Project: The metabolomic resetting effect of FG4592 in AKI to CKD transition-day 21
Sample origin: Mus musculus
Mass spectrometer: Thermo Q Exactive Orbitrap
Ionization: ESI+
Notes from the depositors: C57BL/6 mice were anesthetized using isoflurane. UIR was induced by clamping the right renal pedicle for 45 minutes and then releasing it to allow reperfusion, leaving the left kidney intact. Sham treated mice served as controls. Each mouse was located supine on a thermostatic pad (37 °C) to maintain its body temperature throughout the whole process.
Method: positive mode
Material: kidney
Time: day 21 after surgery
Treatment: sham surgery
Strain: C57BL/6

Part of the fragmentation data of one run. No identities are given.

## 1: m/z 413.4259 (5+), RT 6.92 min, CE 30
[189.087,69]
[209.092,51]
[213.087,96]
[217.082,67]
[226.119,100]
[230.150,55]
[312.155,51]
[445.313,53]
[456.212,48]
[573.408,58]
[688.436,51]
[690.402,58]
[835.506,93]
[836.510,48]

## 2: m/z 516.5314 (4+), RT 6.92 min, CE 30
[189.087,29]
[201.124,28]
[213.087,43]
[217.082,54]
[226.119,44]
[230.150,41]
[244.129,39]
[312.155,38]
[445.314,28]
[573.406,34]
[585.252,100]
[586.252,33]
[835.508,51]
[836.512,34]

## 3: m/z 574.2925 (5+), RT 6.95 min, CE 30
[201.087,21]
[209.092,11]
[213.087,35]
[215.139,34]
[226.119,50]
[240.134,23]
[241.082,10]
[244.129,25]
[259.092,11]
[344.126,19]
[585.253,100]
[586.254,32]
[716.292,29]
[774.416,10]

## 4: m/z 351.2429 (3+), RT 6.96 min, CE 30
[74.097,55]
[84.081,28]
[86.097,28]
[102.092,100]
[120.081,35]
[123.117,65]
[184.133,23]
[184.170,24]
[193.139,64]
[202.108,51]
[235.108,78]
[284.684,35]
[302.195,38]
[334.727,38]

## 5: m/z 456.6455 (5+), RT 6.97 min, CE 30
[173.092,39]
[185.092,33]
[201.088,46]
[209.092,84]
[213.087,100]
[226.119,94]
[240.134,45]
[388.294,35]
[585.254,52]
[585.409,37]
[586.364,41]
[738.433,34]
[779.151,33]
[993.629,41]

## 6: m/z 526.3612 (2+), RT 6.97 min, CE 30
[84.081,15]
[102.092,100]
[123.117,18]
[184.170,16]
[202.107,10]
[284.185,8]
[334.726,14]
[375.767,18]
[376.270,9]
[385.271,7]
[526.361,9]
[585.372,9]
[868.544,10]
[869.558,7]

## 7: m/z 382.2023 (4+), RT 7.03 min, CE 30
[120.081,100]
[121.084,5]
[129.102,35]
[136.076,22]
[166.086,19]
[169.098,3]
[206.045,46]
[216.133,8]
[251.103,33]
[252.104,4]
[336.894,3]
[363.141,5]
[527.246,4]
[768.421,5]

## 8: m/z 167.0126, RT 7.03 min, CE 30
[84.960,39]
[102.971,11]
[107.086,3]
[120.081,100]
[120.981,7]
[121.084,16]
[125.964,4]
[131.049,3]
[140.071,3]
[142.967,6]
[143.997,5]
[144.966,4]
[149.023,47]
[149.071,3]

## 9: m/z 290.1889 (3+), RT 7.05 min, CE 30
[81.070,26]
[102.092,64]
[123.117,100]
[143.094,93]
[143.596,16]
[145.049,14]
[164.610,13]
[193.138,77]
[193.640,13]
[202.107,88]
[223.487,21]
[245.149,16]
[302.196,43]
[345.238,19]

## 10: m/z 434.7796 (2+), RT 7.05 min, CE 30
[62.061,9]
[81.070,9]
[102.092,100]
[123.117,46]
[193.138,7]
[202.107,34]
[234.178,19]
[284.186,18]
[285.185,7]
[334.727,52]
[335.229,24]
[485.286,26]
[486.289,9]
[628.417,7]

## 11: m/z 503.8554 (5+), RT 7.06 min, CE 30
[176.603,14]
[226.119,13]
[243.146,24]
[249.123,41]
[255.145,25]
[277.118,24]
[342.212,10]
[352.198,100]
[481.821,21]
[519.256,10]
[601.314,12]
[618.325,35]
[912.378,10]
[1674.611,10]

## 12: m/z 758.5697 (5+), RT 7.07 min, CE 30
[286.103,8]
[288.119,28]
[298.104,8]
[301.151,17]
[316.114,100]
[317.117,14]
[387.150,42]
[388.151,9]
[502.177,8]
[700.334,12]
[815.365,9]
[944.399,7]
[1014.472,7]
[1035.528,8]

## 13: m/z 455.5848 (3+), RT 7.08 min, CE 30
[102.055,48]
[114.055,42]
[129.102,100]
[136.076,12]
[188.761,5]
[201.123,9]
[227.066,8]
[230.149,6]
[242.187,9]
[300.497,6]
[471.336,6]
[749.424,6]
[820.785,6]
[894.525,6]

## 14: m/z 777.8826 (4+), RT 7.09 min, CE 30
[215.102,10]
[217.082,12]
[227.066,76]
[228.070,9]
[244.093,21]
[245.077,21]
[258.108,15]
[286.103,9]
[288.119,25]
[298.103,9]
[316.114,100]
[317.117,14]
[387.150,40]
[1246.126,7]

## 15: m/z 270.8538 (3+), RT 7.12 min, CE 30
[81.070,27]
[87.045,36]
[89.060,25]
[102.092,84]
[123.117,100]
[133.086,11]
[144.102,80]
[193.139,40]
[202.107,48]
[214.143,43]
[215.107,13]
[302.196,30]
[324.217,12]
[344.207,19]

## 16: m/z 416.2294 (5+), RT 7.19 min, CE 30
[170.129,50]
[212.972,65]
[213.087,66]
[226.118,73]
[398.187,77]
[413.250,66]
[475.871,70]
[557.332,68]
[849.517,94]
[1181.788,85]
[1248.314,93]
[1622.003,100]

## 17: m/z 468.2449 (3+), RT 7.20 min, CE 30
[102.055,13]
[115.087,14]
[120.081,16]
[129.102,82]
[226.119,100]
[226.154,33]
[314.136,48]
[331.161,92]
[332.164,30]
[341.180,12]
[502.268,16]
[574.282,42]
[617.288,15]
[716.354,13]

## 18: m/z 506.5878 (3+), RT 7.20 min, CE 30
[129.102,81]
[185.056,73]
[203.066,36]
[226.119,62]
[226.154,48]
[231.061,16]
[277.119,22]
[314.135,22]
[331.161,100]
[373.225,16]
[459.253,10]
[502.265,26]
[574.281,31]
[601.330,18]

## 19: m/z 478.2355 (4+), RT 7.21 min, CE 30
[201.087,26]
[209.091,27]
[213.087,27]
[215.139,61]
[226.118,67]
[234.145,59]
[240.133,45]
[244.128,26]
[362.239,27]
[399.126,54]
[585.253,100]
[586.255,26]
[624.334,59]
[881.478,48]

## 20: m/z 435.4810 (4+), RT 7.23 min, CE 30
[120.081,100]
[127.087,19]
[129.102,56]
[136.076,40]
[141.102,22]
[149.023,69]
[166.086,36]
[167.034,18]
[169.097,32]
[186.124,52]
[216.135,20]
[251.102,42]
[692.324,21]
[933.506,11]

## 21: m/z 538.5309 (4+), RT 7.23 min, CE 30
[201.087,20]
[213.088,39]
[215.140,46]
[226.120,52]
[240.134,40]
[244.129,37]
[344.128,36]
[415.165,19]
[441.236,21]
[475.325,36]
[585.253,100]
[603.428,40]
[719.416,20]
[865.511,21]

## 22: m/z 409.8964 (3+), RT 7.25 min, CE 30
[86.097,100]
[127.087,9]
[129.102,31]
[132.102,20]
[136.076,60]
[155.082,21]
[181.097,9]
[226.156,20]
[239.114,43]
[261.090,47]
[269.026,15]
[283.177,9]
[391.135,14]
[396.262,20]

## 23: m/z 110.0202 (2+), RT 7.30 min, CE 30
[55.055,4]
[69.071,13]
[77.999,4]
[82.066,3]
[86.007,2]
[87.005,100]
[87.506,5]
[88.005,3]
[94.012,4]
[96.010,28]
[97.010,5]
[98.512,13]
[113.964,23]
[131.974,20]

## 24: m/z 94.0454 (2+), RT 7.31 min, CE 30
[53.039,20]
[59.522,11]
[67.055,9]
[68.527,7]
[71.030,100]
[71.530,13]
[72.028,6]
[80.035,43]
[80.536,8]
[81.034,6]
[82.538,19]
[91.055,45]
[92.058,8]
[105.045,14]

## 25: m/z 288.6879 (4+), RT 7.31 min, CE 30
[81.070,22]
[84.081,8]
[102.092,44]
[123.117,83]
[143.094,42]
[145.049,21]
[184.033,7]
[184.133,8]
[193.139,48]
[193.640,16]
[202.107,100]
[243.148,13]
[302.195,21]
[345.237,13]

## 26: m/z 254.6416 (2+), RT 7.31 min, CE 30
[72.081,16]
[84.081,50]
[88.040,40]
[92.675,44]
[120.081,49]
[127.087,16]
[129.102,76]
[136.075,16]
[151.050,100]
[152.071,34]
[179.045,28]
[187.107,32]
[195.065,32]
[294.182,43]

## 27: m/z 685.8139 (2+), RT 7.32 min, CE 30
[102.055,10]
[110.072,16]
[123.117,10]
[129.102,9]
[136.076,25]
[148.060,17]
[202.107,100]
[209.140,12]
[237.134,14]
[284.186,18]
[333.167,15]
[402.212,12]
[485.285,24]
[561.316,14]

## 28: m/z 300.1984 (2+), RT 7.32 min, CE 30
[57.071,15]
[85.065,14]
[123.117,33]
[143.094,100]
[143.596,13]
[159.065,10]
[165.107,13]
[184.133,10]
[193.139,53]
[193.640,10]
[202.107,23]
[216.123,28]
[245.149,21]
[250.154,28]

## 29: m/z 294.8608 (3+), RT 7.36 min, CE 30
[81.070,23]
[85.065,17]
[123.117,76]
[143.094,88]
[159.065,15]
[162.076,16]
[184.133,19]
[190.124,16]
[202.107,100]
[216.123,44]
[245.149,19]
[250.154,46]
[250.656,14]
[302.196,40]

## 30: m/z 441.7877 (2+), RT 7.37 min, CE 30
[123.117,48]
[184.133,15]
[184.169,17]
[202.107,41]
[216.123,100]
[234.177,32]
[284.683,47]
[285.184,20]
[334.727,44]
[335.229,15]
[391.743,21]
[441.790,16]
[485.286,17]
[585.377,21]

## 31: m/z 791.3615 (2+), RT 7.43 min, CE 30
[136.076,100]
[148.060,44]
[193.097,45]
[237.135,60]
[263.087,51]
[331.151,69]
[333.167,49]
[351.177,48]
[391.197,50]
[448.230,57]
[561.314,47]
[562.268,41]
[772.409,42]
[810.314,40]

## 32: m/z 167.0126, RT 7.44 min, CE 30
[84.960,37]
[102.971,11]
[120.081,100]
[120.981,8]
[121.084,14]
[122.060,3]
[124.051,3]
[126.055,3]
[131.049,3]
[142.967,5]
[143.997,5]
[149.023,39]
[149.060,3]
[150.055,3]

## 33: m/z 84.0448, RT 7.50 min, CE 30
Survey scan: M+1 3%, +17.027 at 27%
[55.055,1]
[56.050,21]
[57.034,1]
[84.045,100]

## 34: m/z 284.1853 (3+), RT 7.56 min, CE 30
[81.070,27]
[84.081,8]
[123.117,62]
[143.094,39]
[145.049,19]
[162.076,10]
[184.133,15]
[190.124,11]
[202.107,100]
[203.111,13]
[243.147,43]
[243.647,13]
[256.826,9]
[284.186,17]

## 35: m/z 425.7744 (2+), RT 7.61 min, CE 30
[70.066,8]
[81.071,9]
[84.081,9]
[86.097,9]
[123.117,64]
[143.094,21]
[184.133,22]
[202.107,63]
[264.667,10]
[284.683,100]
[285.185,45]
[384.736,57]
[385.237,24]
[425.775,48]

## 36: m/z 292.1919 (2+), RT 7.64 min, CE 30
[57.071,12]
[81.070,56]
[102.092,24]
[123.117,100]
[143.094,73]
[145.049,10]
[159.066,10]
[162.076,13]
[184.133,35]
[193.138,13]
[202.107,99]
[216.123,31]
[250.153,10]
[275.201,25]

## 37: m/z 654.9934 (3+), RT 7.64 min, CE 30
[203.102,100]
[254.113,47]
[385.193,20]
[580.300,53]
[580.801,17]
[598.294,15]
[607.305,40]
[615.819,26]
[616.325,18]
[683.394,51]
[729.873,52]
[730.379,17]
[770.431,21]
[1260.915,16]

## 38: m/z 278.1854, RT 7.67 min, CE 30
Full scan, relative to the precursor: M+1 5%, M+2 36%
[57.071,27]
[149.023,100]
[167.034,3]

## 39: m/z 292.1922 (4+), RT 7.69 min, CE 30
[81.070,37]
[84.081,17]
[102.092,28]
[114.565,15]
[123.117,100]
[143.094,67]
[145.049,18]
[184.133,15]
[193.139,47]
[202.107,97]
[216.123,41]
[250.154,15]
[275.200,37]
[302.195,26]

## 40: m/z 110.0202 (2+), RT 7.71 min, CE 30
[55.055,4]
[68.050,2]
[69.071,13]
[77.999,3]
[82.066,3]
[86.007,3]
[87.004,100]
[87.506,5]
[94.012,4]
[96.010,33]
[97.010,5]
[98.512,16]
[113.964,21]
[131.974,21]

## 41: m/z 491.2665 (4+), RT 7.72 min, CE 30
[157.097,100]
[159.091,32]
[173.129,39]
[183.149,40]
[185.092,14]
[201.124,10]
[211.144,10]
[235.119,11]
[665.346,10]
[725.379,10]
[779.400,29]
[796.434,15]
[997.302,9]
[1364.331,9]

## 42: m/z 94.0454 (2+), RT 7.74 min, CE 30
[53.039,24]
[59.522,12]
[67.055,10]
[68.527,8]
[71.030,100]
[71.530,13]
[78.037,6]
[80.035,56]
[80.535,11]
[82.538,21]
[91.055,53]
[92.058,7]
[96.053,6]
[105.045,13]

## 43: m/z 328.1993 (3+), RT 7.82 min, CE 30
[81.071,18]
[85.029,21]
[89.060,12]
[123.117,69]
[143.094,60]
[145.050,12]
[184.133,12]
[190.124,21]
[202.107,100]
[216.122,30]
[243.147,19]
[245.150,14]
[269.102,13]
[402.212,11]

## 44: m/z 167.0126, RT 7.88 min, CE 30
[84.960,33]
[102.971,9]
[120.081,100]
[120.981,5]
[121.065,3]
[121.084,14]
[124.051,3]
[125.071,4]
[125.964,3]
[126.055,3]
[131.049,4]
[142.967,5]
[143.997,3]
[149.023,38]

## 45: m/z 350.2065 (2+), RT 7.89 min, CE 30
[81.070,7]
[92.676,5]
[123.117,32]
[143.094,100]
[143.596,16]
[156.102,10]
[159.065,11]
[184.133,11]
[202.107,27]
[216.123,23]
[245.150,9]
[250.154,38]
[250.656,9]
[324.217,5]

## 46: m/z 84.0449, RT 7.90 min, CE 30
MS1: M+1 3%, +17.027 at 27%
[55.055,1]
[56.050,21]
[57.034,1]
[84.045,100]

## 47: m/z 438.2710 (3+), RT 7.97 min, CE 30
[114.092,55]
[115.087,21]
[130.050,100]
[136.076,47]
[142.086,54]
[147.077,72]
[169.134,31]
[182.081,75]
[183.149,37]
[211.144,44]
[251.102,37]
[262.071,24]
[297.109,34]
[325.188,56]

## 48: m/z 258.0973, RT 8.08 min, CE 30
[106.065,5]
[140.068,3]
[240.086,2]
[258.098,100]

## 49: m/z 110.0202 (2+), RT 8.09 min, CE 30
[55.055,3]
[69.071,10]
[77.999,3]
[82.066,2]
[86.007,3]
[87.005,100]
[87.506,6]
[94.012,4]
[96.010,38]
[97.010,4]
[98.512,14]
[113.964,22]
[131.974,21]
[154.990,2]

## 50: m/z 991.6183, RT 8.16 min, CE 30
[426.214,31]
[444.228,52]
[543.297,35]
[707.362,34]
[731.376,43]
[731.873,31]
[745.387,43]
[749.392,33]
[755.889,39]
[756.139,100]
[756.384,67]
[756.639,43]
[756.889,32]
[858.461,32]

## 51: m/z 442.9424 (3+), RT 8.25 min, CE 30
[92.676,42]
[115.087,11]
[129.103,9]
[136.076,37]
[144.066,100]
[161.092,66]
[169.134,15]
[183.150,49]
[211.144,54]
[262.143,16]
[301.706,15]
[325.187,54]
[351.239,32]
[365.238,13]

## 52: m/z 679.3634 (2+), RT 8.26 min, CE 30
[129.102,31]
[143.118,100]
[171.077,16]
[171.113,38]
[199.108,10]
[226.118,17]
[227.102,14]
[240.134,19]
[244.129,16]
[246.181,11]
[356.145,23]
[531.314,11]
[999.532,16]
[1000.542,11]

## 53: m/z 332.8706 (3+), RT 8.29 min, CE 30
[81.070,24]
[123.117,74]
[143.094,24]
[145.050,11]
[159.065,27]
[184.133,17]
[202.107,84]
[216.123,100]
[217.126,11]
[250.154,46]
[250.655,13]
[324.217,9]
[416.227,24]
[459.269,14]

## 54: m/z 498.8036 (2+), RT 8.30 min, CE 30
[123.117,31]
[159.065,12]
[202.107,27]
[216.123,100]
[284.185,14]
[284.683,17]
[285.183,10]
[291.192,10]
[391.742,13]
[435.332,39]
[436.337,10]
[453.344,50]
[454.346,18]
[485.286,14]

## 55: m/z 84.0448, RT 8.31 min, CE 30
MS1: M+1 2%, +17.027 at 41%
[55.055,1]
[56.050,18]
[57.034,1]
[59.050,1]
[84.045,100]

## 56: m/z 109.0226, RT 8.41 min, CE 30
[67.055,3]
[77.999,5]
[80.050,2]
[82.066,3]
[86.007,10]
[87.005,100]
[94.012,5]
[95.012,2]
[96.010,27]

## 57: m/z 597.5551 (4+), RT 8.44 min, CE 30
[176.107,10]
[199.108,9]
[221.128,100]
[222.132,13]
[226.119,18]
[226.154,15]
[244.130,9]
[249.123,11]
[276.171,10]
[331.161,34]
[373.225,8]
[376.188,11]
[459.257,8]
[851.393,18]

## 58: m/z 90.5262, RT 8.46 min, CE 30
[55.055,2]
[56.966,2]
[70.066,5]
[72.045,3]
[72.081,100]
[73.085,5]

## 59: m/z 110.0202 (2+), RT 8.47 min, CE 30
[55.055,3]
[68.050,2]
[69.071,10]
[77.999,4]
[82.066,3]
[86.007,3]
[87.004,100]
[87.506,6]
[94.012,3]
[96.010,38]
[97.010,5]
[98.512,15]
[113.964,24]
[131.974,22]

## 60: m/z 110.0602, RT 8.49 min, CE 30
[55.055,4]
[68.050,3]
[69.071,13]
[77.999,3]
[82.066,2]
[87.004,100]
[88.005,3]
[94.012,4]
[96.010,26]
[97.010,5]
[110.060,11]

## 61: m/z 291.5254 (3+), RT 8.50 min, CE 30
[81.070,30]
[92.675,13]
[102.092,86]
[123.117,100]
[130.065,24]
[149.059,48]
[184.134,20]
[193.139,32]
[202.107,44]
[206.117,50]
[245.152,24]
[302.196,32]
[345.238,14]
[406.223,15]

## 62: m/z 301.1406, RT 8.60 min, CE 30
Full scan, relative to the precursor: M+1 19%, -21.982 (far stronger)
[84.081,8]
[102.091,6]
[131.148,5]
[195.209,5]
[245.077,10]
[255.113,7]
[293.046,5]
[301.140,100]

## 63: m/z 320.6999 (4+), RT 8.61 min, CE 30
[114.566,15]
[123.117,100]
[143.094,63]
[145.049,12]
[156.102,18]
[184.132,10]
[190.124,44]
[202.107,96]
[216.123,53]
[231.592,9]
[245.150,14]
[250.154,11]
[250.654,11]
[291.693,9]

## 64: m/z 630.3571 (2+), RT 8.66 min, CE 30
[127.087,13]
[129.102,48]
[136.076,20]
[143.118,12]
[173.128,100]
[186.123,13]
[201.123,31]
[258.144,30]
[285.156,20]
[676.378,79]
[677.382,30]
[889.486,28]
[1059.590,29]
[1060.584,15]

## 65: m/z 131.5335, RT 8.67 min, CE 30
[69.071,3]
[84.045,3]
[85.048,5]
[86.097,100]
[87.004,15]
[88.005,6]
[96.010,4]
[97.010,10]
[98.008,3]
[113.964,3]

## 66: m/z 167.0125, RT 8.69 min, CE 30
[84.960,30]
[102.971,9]
[120.081,100]
[120.981,6]
[121.084,14]
[124.051,3]
[125.071,3]
[125.964,3]
[126.056,3]
[127.049,3]
[142.967,6]
[143.976,3]
[143.997,5]
[149.023,25]

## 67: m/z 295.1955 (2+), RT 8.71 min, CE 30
[62.061,14]
[81.070,10]
[84.081,8]
[102.092,100]
[105.034,8]
[123.117,49]
[149.060,56]
[206.118,57]
[207.121,8]
[234.177,12]
[295.196,14]
[302.196,34]
[406.221,23]
[441.334,8]

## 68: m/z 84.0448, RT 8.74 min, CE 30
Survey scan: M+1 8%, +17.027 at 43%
[55.055,1]
[56.050,18]
[57.034,1]
[84.045,100]

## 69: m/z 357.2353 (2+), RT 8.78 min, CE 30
[73.029,6]
[80.055,17]
[87.045,6]
[89.060,100]
[102.068,19]
[107.071,2]
[124.081,10]
[133.086,63]
[146.094,5]
[155.099,2]
[177.112,16]
[221.138,2]

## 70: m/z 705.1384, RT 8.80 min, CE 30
[453.803,26]
[525.984,18]
[560.863,19]
[604.385,90]
[604.888,61]
[630.314,22]
[631.322,19]
[639.429,16]
[656.454,17]
[668.908,100]
[669.407,70]
[669.909,45]
[676.377,41]
[687.177,20]

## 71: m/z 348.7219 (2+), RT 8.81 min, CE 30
[55.575,3]
[59.425,3]
[73.029,8]
[80.055,19]
[87.045,7]
[89.060,100]
[92.675,5]
[102.068,17]
[124.080,8]
[124.761,4]
[133.086,53]
[136.062,50]
[172.702,4]
[177.112,9]

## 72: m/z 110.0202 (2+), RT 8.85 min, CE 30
[55.055,2]
[69.071,7]
[72.938,2]
[77.999,4]
[82.066,3]
[86.007,3]
[87.004,100]
[87.506,6]
[94.012,4]
[96.010,36]
[97.010,5]
[98.512,16]
[113.964,24]
[131.974,22]

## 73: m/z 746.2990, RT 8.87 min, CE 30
[459.258,45]
[474.272,38]
[496.242,39]
[574.283,51]
[596.325,36]
[600.297,100]
[624.349,41]
[629.860,42]
[644.346,73]
[644.855,66]
[687.367,78]

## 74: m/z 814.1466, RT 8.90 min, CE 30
[459.257,46]
[506.227,43]
[574.284,50]
[600.298,100]
[601.311,35]
[644.351,97]
[644.855,63]
[687.370,76]
[779.928,34]
[780.180,45]
[786.429,52]
[795.948,38]
[796.405,33]

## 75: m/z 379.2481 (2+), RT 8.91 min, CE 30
[73.029,7]
[80.055,15]
[87.045,10]
[89.060,100]
[90.064,6]
[102.068,16]
[107.071,3]
[124.081,14]
[133.086,64]
[146.094,3]
[155.099,4]
[164.105,2]
[177.112,15]
[204.102,2]

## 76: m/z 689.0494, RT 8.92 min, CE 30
[459.258,22]
[474.267,20]
[574.284,93]
[583.275,24]
[600.297,100]
[620.742,23]
[624.148,52]
[630.103,50]
[630.358,62]
[644.359,40]
[653.299,24]
[686.572,23]
[686.776,23]
[687.367,25]

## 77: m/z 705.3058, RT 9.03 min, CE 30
[453.801,20]
[525.986,18]
[528.141,14]
[604.383,75]
[604.885,23]
[630.327,15]
[639.433,20]
[660.400,23]
[668.902,100]
[669.410,52]
[669.910,17]
[670.394,12]
[676.874,18]
[679.692,14]

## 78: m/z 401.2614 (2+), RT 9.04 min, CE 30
[73.029,8]
[80.055,13]
[87.044,9]
[89.060,100]
[90.064,4]
[102.068,20]
[107.070,2]
[124.081,8]
[130.086,2]
[133.086,66]
[146.094,5]
[155.099,3]
[177.112,19]
[283.176,2]

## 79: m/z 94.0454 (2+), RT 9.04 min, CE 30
[53.039,24]
[59.522,12]
[67.055,12]
[68.527,11]
[71.030,100]
[71.530,15]
[72.028,7]
[80.035,60]
[80.536,9]
[82.538,27]
[91.055,48]
[91.543,8]
[92.058,7]
[105.045,11]

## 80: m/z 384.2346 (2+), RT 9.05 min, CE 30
[73.029,10]
[74.643,7]
[80.055,29]
[87.045,10]
[89.060,100]
[102.068,29]
[133.086,52]
[174.448,7]
[202.081,7]
[303.978,7]
[428.838,7]
[551.214,7]
[599.995,7]
[662.938,7]

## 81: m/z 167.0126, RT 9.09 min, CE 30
[84.960,33]
[102.971,9]
[120.081,100]
[120.981,5]
[121.065,3]
[121.084,16]
[124.051,3]
[125.964,3]
[126.055,4]
[131.049,3]
[140.071,3]
[142.967,7]
[143.997,3]
[149.023,24]

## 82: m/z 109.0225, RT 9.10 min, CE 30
[67.055,10]
[77.999,4]
[81.070,3]
[86.007,11]
[87.004,100]
[94.012,5]
[95.012,3]
[96.010,24]

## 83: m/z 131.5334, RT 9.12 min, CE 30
[69.071,3]
[84.045,3]
[85.048,6]
[86.097,100]
[87.004,14]
[88.005,6]
[96.010,4]
[97.010,10]
[98.008,3]
[113.964,2]

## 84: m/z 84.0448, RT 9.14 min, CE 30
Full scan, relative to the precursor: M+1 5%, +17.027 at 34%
[55.055,1]
[56.050,20]
[57.034,1]
[84.045,100]

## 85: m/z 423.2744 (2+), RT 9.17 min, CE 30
[73.029,4]
[80.055,11]
[87.045,11]
[89.060,100]
[90.063,5]
[102.068,12]
[124.081,14]
[133.086,69]
[155.099,4]
[176.070,3]
[177.112,21]
[178.086,4]
[221.960,5]
[239.972,9]

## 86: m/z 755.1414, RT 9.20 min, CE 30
[401.169,21]
[412.247,12]
[486.265,12]
[500.355,71]
[541.303,13]
[598.360,16]
[613.439,91]
[614.442,29]
[654.902,17]
[676.372,18]
[683.046,13]
[710.425,27]
[750.501,100]
[751.498,20]

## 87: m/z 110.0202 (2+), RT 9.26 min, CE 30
[69.070,6]
[72.938,2]
[77.999,3]
[86.007,3]
[87.004,100]
[87.506,5]
[94.012,4]
[96.010,34]
[97.010,5]
[98.512,15]
[113.964,22]
[131.974,19]

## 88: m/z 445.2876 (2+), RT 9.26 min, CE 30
[73.029,4]
[80.055,12]
[87.045,10]
[89.060,100]
[90.063,3]
[91.058,4]
[92.672,4]
[102.068,17]
[124.080,14]
[133.086,67]
[155.098,4]
[177.112,23]
[359.029,8]
[360.026,4]

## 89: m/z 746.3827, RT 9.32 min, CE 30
[506.220,23]
[574.283,26]
[600.301,100]
[629.857,24]
[644.351,53]
[686.372,22]
[687.371,79]
[707.890,22]

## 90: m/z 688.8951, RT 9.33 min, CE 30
[454.224,28]
[482.912,33]
[574.286,100]
[600.300,50]
[644.854,36]

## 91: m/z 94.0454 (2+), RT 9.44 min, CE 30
[53.039,22]
[59.522,8]
[67.055,9]
[68.527,10]
[71.030,100]
[71.530,14]
[78.037,6]
[80.035,54]
[80.535,9]
[82.538,27]
[91.055,49]
[91.543,7]
[92.058,9]
[105.045,12]
